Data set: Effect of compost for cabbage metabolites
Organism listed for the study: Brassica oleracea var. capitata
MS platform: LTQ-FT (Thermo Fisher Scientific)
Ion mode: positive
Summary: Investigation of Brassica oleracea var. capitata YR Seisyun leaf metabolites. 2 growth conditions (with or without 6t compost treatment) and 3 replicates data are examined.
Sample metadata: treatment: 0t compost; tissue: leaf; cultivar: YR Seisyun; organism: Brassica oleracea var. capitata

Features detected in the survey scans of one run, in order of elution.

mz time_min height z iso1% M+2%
377.046 54.49 1.4e4 - - -
771.487 54.49 1.2e4 - - -
363.174 54.49 9.5e3 - - -
188.019 54.52 2.5e4 - - -
767.513 54.52 1.4e4 - - -
266.232 54.55 1.7e4 - - -
588.470 54.55 1.2e4 - - -
223.510 54.55 1.2e4 - - -
780.551 54.55 1.2e4 - - -
1385.398 54.55 1.1e4 - - -
223.505 54.55 9.3e3 - - -
926.584 54.57 4.2e4 1 58 -
363.181 54.57 1.3e4 - - -
189.018 54.57 1.2e4 - - -
1126.613 54.57 9.0e3 - - -
931.540 54.60 1.5e4 - - -
809.561 54.60 1.2e4 - - -
726.300 54.60 1.1e4 - - -
824.543 54.63 1.2e4 - - -
1124.795 54.63 9.7e3 - - -
309.997 54.65 2.6e4 - - -
540.946 54.65 2.6e4 - - -
1028.514 54.65 1.0e4 - - -
1060.677 54.65 9.7e3 - - -
562.846 54.68 8.9e3 - - -
376.021 54.71 1.4e4 - - -
998.289 54.71 1.2e4 - - -
630.191 54.71 9.9e3 - - -
964.620 54.74 1.6e4 - - -
610.271 54.74 1.1e4 - - -
237.187 54.74 8.9e3 - - -
738.507 54.76 9.4e3 - - -
381.035 54.79 4.3e4 1 15 -
703.213 54.79 1.1e4 - - -
382.029 54.81 3.2e4 - - -
363.181 54.81 1.2e4 - - -
1218.777 54.84 1.9e4 - - -
1139.694 54.84 8.6e3 - - -
380.028 54.86 2.2e4 - - -
846.696 54.86 8.7e3 - - -
266.232 54.89 1.3e4 - - -
1384.397 54.89 1.0e4 - - -
729.447 54.91 1.2e4 - - -
777.232 54.91 1.2e4 1 75 -
864.654 54.91 1.1e4 - - -
852.249 54.91 1.0e4 - - -
842.672 54.94 4.2e4 1 53 -
644.591 54.94 1.3e4 - - -
702.551 54.94 8.3e3 - - -
999.290 54.97 9.0e3 - - -
223.509 55.02 9.8e3 - - -
189.018 55.05 4.3e4 - - -
469.354 55.05 4.0e4 - - -
117.590 55.05 1.8e4 - - -
376.051 55.05 1.6e4 - - -
235.186 55.05 1.6e4 - - -
378.012 55.05 1.3e4 - - -
235.172 55.05 1.1e4 - - -
188.016 55.07 4.3e4 - - -
188.018 55.07 4.2e4 - - -
377.033 55.07 2.8e4 - - -
117.589 55.07 2.5e4 - - -
1080.220 55.07 2.2e4 3 201 -
608.268 55.07 2.2e4 - - -
1495.763 55.07 2.1e4 - - -
539.625 55.07 2.1e4 - - -
818.396 55.07 1.8e4 - - -
117.590 55.07 1.8e4 - - -
270.301 55.07 1.7e4 - - -
379.029 55.07 1.5e4 - - -
810.454 55.10 4.7e4 1 46 -
1101.631 55.10 4.5e4 1 66 -
405.196 55.10 4.3e4 - - -
188.017 55.10 4.0e4 - - -
834.409 55.10 4.0e4 - - -
189.018 55.10 3.7e4 - - -
380.041 55.10 3.3e4 - - -
405.460 55.10 3.2e4 - - -
304.646 55.10 3.2e4 - - -
405.447 55.10 3.2e4 - - -
189.015 55.10 3.0e4 - - -
188.021 55.10 2.9e4 - - -
843.456 55.10 2.3e4 - - -
405.451 55.10 2.0e4 - - -
189.016 55.10 1.9e4 - - -
1101.771 55.10 1.9e4 - - -
189.020 55.10 1.8e4 - - -
376.020 55.10 1.8e4 - - -
641.289 55.10 1.5e4 - - -
1361.213 55.10 1.5e4 - - -
405.468 55.10 1.4e4 - - -
380.015 55.10 1.3e4 - - -
645.265 55.10 1.3e4 - - -
1363.270 55.10 1.2e4 - - -
117.591 55.10 1.2e4 - - -
304.636 55.12 2.9e4 2 22 -
203.089 55.12 9.6e3 - - -
188.019 55.17 3.6e4 - - -
818.899 55.17 1.6e4 - - -
117.590 55.17 1.4e4 - - -
